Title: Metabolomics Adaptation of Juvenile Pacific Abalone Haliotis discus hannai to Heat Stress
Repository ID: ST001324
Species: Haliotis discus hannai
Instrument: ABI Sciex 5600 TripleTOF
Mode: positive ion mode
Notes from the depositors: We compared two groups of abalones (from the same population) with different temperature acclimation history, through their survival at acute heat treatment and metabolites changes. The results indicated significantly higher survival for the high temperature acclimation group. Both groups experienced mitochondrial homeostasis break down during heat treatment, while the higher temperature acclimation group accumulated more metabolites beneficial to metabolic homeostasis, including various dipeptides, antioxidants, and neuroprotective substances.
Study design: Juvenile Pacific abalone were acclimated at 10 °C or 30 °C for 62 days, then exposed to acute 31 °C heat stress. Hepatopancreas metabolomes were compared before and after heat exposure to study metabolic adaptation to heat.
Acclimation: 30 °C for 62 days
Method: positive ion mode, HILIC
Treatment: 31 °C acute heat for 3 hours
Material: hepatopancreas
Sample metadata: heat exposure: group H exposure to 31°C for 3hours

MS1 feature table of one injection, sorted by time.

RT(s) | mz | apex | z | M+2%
283 | 457.326 | 2.6e3 | - | -
283 | 203.110 | 2.6e3 | - | -
283 | 403.288 | 2.2e3 | - | -
283 | 520.274 | 1.8e3 | - | -
284 | 394.229 | 2.0e4 | 1 | -
284 | 244.083 | 1.3e4 | - | -
284 | 214.073 | 8.1e3 | - | -
284 | 523.286 | 7.4e3 | 1 | -
284 | 169.096 | 7.3e3 | - | -
284 | 614.421 | 5.0e3 | 1 | -
284 | 388.252 | 4.0e3 | - | -
284 | 410.204 | 3.4e3 | - | -
284 | 261.170 | 2.9e3 | - | -
284 | 602.409 | 2.0e3 | 1 | -
284 | 479.308 | 1.7e3 | - | -
284 | 242.624 | 1.1e4 | 1 | -
284 | 98.974 | 7.5e3 | - | -
284 | 142.084 | 6.3e3 | - | -
284 | 530.387 | 4.0e3 | 1 | -
284 | 266.066 | 3.1e3 | - | -
284 | 253.151 | 2.6e3 | - | -
284 | 402.268 | 2.5e3 | - | -
285 | 144.101 | 2.0e4 | - | -
285 | 284.098 | 2.0e4 | 1 | -
285 | 598.414 | 1.2e4 | 1 | 15
285 | 348.123 | 4.9e3 | - | -
285 | 168.063 | 4.5e3 | - | -
285 | 398.222 | 4.1e3 | - | -
285 | 246.191 | 3.0e3 | - | -
285 | 306.081 | 2.9e3 | - | -
285 | 334.219 | 2.7e3 | - | -
285 | 236.437 | 2.4e3 | - | -
285 | 230.044 | 2.4e3 | - | -
285 | 264.062 | 2.1e3 | - | -
285 | 354.237 | 2.0e3 | - | -
285 | 500.353 | 1.8e3 | - | -
286 | 248.051 | 2.1e4 | - | -
286 | 620.396 | 1.0e4 | 1 | -
286 | 225.120 | 6.1e3 | - | -
286 | 83.950 | 3.6e3 | - | -
286 | 279.038 | 2.9e3 | - | -
286 | 321.199 | 7.5e3 | - | -
286 | 159.032 | 6.5e3 | - | -
286 | 312.115 | 4.8e3 | - | -
286 | 344.030 | 3.7e3 | - | -
286 | 193.169 | 3.6e3 | - | -
286 | 277.087 | 3.6e3 | - | -
286 | 82.996 | 1.7e3 | - | -
287 | 475.322 | 2.0e4 | 1 | 5
287 | 291.201 | 1.7e4 | - | -
287 | 184.093 | 1.2e4 | - | -
287 | 249.156 | 5.6e3 | - | -
287 | 498.399 | 3.7e3 | - | -
287 | 301.172 | 3.4e3 | - | -
287 | 365.226 | 3.4e3 | - | -
287 | 129.112 | 2.6e3 | - | -
287 | 207.031 | 2.3e3 | - | -
287 | 551.288 | 2.2e3 | - | -
287 | 442.247 | 2.0e3 | - | -
288 | 806.292 | 1.2e4 | 1 | 27
288 | 231.630 | 9.7e3 | - | -
288 | 212.101 | 6.9e3 | - | -
288 | 606.381 | 4.7e3 | - | -
288 | 203.503 | 3.5e3 | - | -
288 | 285.253 | 2.7e3 | - | -
288 | 328.054 | 2.4e3 | - | -
288 | 288.199 | 2.1e3 | - | -
288 | 298.080 | 2.0e3 | - | -
288 | 109.075 | 1.0e4 | - | -
288 | 217.106 | 8.0e3 | - | -
288 | 143.054 | 5.5e3 | - | -
288 | 584.398 | 4.7e3 | 1 | -
288 | 666.254 | 2.9e3 | - | -
288 | 376.664 | 2.8e3 | - | -
288 | 93.069 | 2.8e3 | - | -
288 | 469.335 | 2.5e3 | - | -
288 | 221.082 | 1.9e3 | - | -
289 | 518.265 | 1.8e4 | 1 | 15
289 | 254.159 | 1.5e4 | - | -
289 | 188.127 | 1.3e4 | 1 | -
289 | 112.086 | 9.4e3 | - | -
289 | 420.145 | 5.4e3 | 1 | -
289 | 488.303 | 5.2e3 | 1 | -
289 | 271.089 | 4.9e3 | - | -
289 | 317.217 | 4.4e3 | - | -
289 | 120.101 | 4.3e3 | - | -
289 | 244.176 | 3.7e3 | - | -
289 | 306.141 | 3.1e3 | - | -
289 | 258.035 | 2.8e3 | - | -
289 | 316.234 | 2.5e3 | - | -
289 | 441.341 | 2.2e3 | - | -
289 | 417.305 | 1.9e3 | - | -
289 | 299.079 | 1.7e3 | - | -
290 | 128.069 | 2.1e4 | - | -
290 | 371.263 | 2.1e4 | - | -
290 | 235.129 | 1.7e4 | - | -
290 | 100.074 | 1.6e4 | 1 | -
290 | 232.074 | 1.4e4 | 1 | -
290 | 167.078 | 1.2e4 | - | -
290 | 200.047 | 1.1e4 | - | -
290 | 258.180 | 1.1e4 | - | -
290 | 111.043 | 9.2e3 | - | -
290 | 127.097 | 8.5e3 | - | -
290 | 114.090 | 8.1e3 | - | -
290 | 231.169 | 7.7e3 | - | -
290 | 802.260 | 7.1e3 | 1 | -
290 | 218.137 | 6.6e3 | - | -
290 | 273.143 | 6.6e3 | - | -
290 | 329.242 | 6.5e3 | 1 | -
290 | 272.195 | 6.2e3 | - | -
290 | 397.168 | 5.3e3 | - | -
290 | 84.080 | 5.1e3 | - | -
290 | 161.126 | 5.1e3 | - | -
290 | 175.118 | 4.7e3 | - | -
290 | 216.177 | 4.2e3 | - | -
290 | 304.222 | 4.1e3 | - | -
290 | 170.153 | 3.9e3 | - | -
290 | 430.156 | 3.3e3 | - | -
290 | 142.086 | 3.0e3 | - | -
290 | 349.110 | 2.6e3 | - | -
290 | 356.253 | 2.5e3 | - | -
290 | 152.069 | 2.5e3 | - | -
290 | 290.206 | 2.5e3 | - | -
290 | 328.258 | 2.5e3 | - | -
290 | 318.214 | 2.4e3 | - | -
290 | 748.290 | 2.4e3 | 1 | -
290 | 387.258 | 2.3e3 | - | -
290 | 521.290 | 2.3e3 | 1 | -
290 | 298.083 | 2.1e3 | - | -
290 | 315.226 | 2.0e3 | - | -
290 | 291.068 | 1.9e3 | - | -
290 | 345.236 | 1.8e3 | - | -
290 | 707.285 | 1.8e3 | - | -
290 | 110.070 | 1.7e3 | - | -
290 | 154.042 | 1.7e3 | - | -
290 | 393.245 | 1.2e4 | - | -
290 | 391.100 | 1.0e4 | 1 | -
290 | 280.162 | 6.4e3 | - | -
290 | 295.125 | 6.1e3 | - | -
290 | 250.092 | 5.9e3 | - | -
290 | 174.111 | 4.5e3 | - | -
290 | 390.134 | 4.4e3 | - | -
290 | 257.148 | 3.9e3 | - | -
290 | 294.178 | 3.3e3 | - | -
290 | 209.163 | 3.0e3 | - | -
290 | 499.311 | 2.9e3 | - | -
290 | 536.274 | 2.9e3 | 1 | -
290 | 263.059 | 2.9e3 | - | -
290 | 313.247 | 2.7e3 | - | -
290 | 347.228 | 2.6e3 | - | -
290 | 733.479 | 2.4e3 | - | -
290 | 359.122 | 2.3e3 | - | -
290 | 711.498 | 2.3e3 | 1 | -
290 | 102.090 | 2.0e3 | - | -
291 | 493.297 | 1.7e4 | 1 | -
291 | 203.052 | 6.8e3 | - | -
291 | 407.074 | 6.6e3 | 1 | -
291 | 561.224 | 5.4e3 | - | -
291 | 224.090 | 4.2e3 | - | -
291 | 485.182 | 4.1e3 | - | -
291 | 480.205 | 3.2e3 | - | -
291 | 743.256 | 3.1e3 | - | -
291 | 472.188 | 2.5e3 | - | -
292 | 322.186 | 7.4e3 | 1 | -
292 | 369.169 | 2.5e3 | - | -
292 | 394.096 | 2.2e3 | - | -
292 | 555.307 | 2.1e3 | 1 | -
292 | 759.224 | 2.0e3 | - | -
292 | 302.089 | 1.7e3 | - | -
292 | 283.104 | 2.1e4 | 1 | 9
292 | 68.049 | 8.9e3 | - | -
292 | 342.237 | 7.4e3 | 1 | -
292 | 443.285 | 6.4e3 | - | -
292 | 577.197 | 5.0e3 | - | -
292 | 214.038 | 2.9e3 | - | -
292 | 374.226 | 2.6e3 | - | -
292 | 434.194 | 1.9e3 | - | -
292 | 115.720 | 1.8e3 | - | -
293 | 145.096 | 2.0e4 | 1 | -
293 | 339.056 | 1.2e4 | - | -
293 | 242.138 | 7.5e3 | - | -
293 | 501.156 | 5.5e3 | - | -
293 | 401.248 | 3.8e3 | - | -
293 | 82.052 | 3.7e3 | - | -
293 | 333.105 | 2.6e3 | - | -
293 | 447.135 | 2.6e3 | - | -
293 | 158.091 | 2.2e3 | - | -
293 | 501.326 | 1.8e3 | - | -
293 | 375.096 | 1.7e3 | - | -
294 | 457.299 | 6.0e3 | - | -
294 | 436.118 | 5.6e3 | - | -
294 | 377.014 | 3.1e3 | - | -
294 | 275.159 | 2.6e3 | - | -
294 | 400.038 | 2.5e3 | - | -
294 | 408.213 | 2.4e3 | - | -
294 | 376.218 | 2.2e3 | - | -
294 | 481.240 | 2.1e3 | - | -
294 | 248.147 | 1.7e3 | - | -
295 | 231.132 | 6.2e3 | - | -
295 | 495.255 | 5.9e3 | - | -
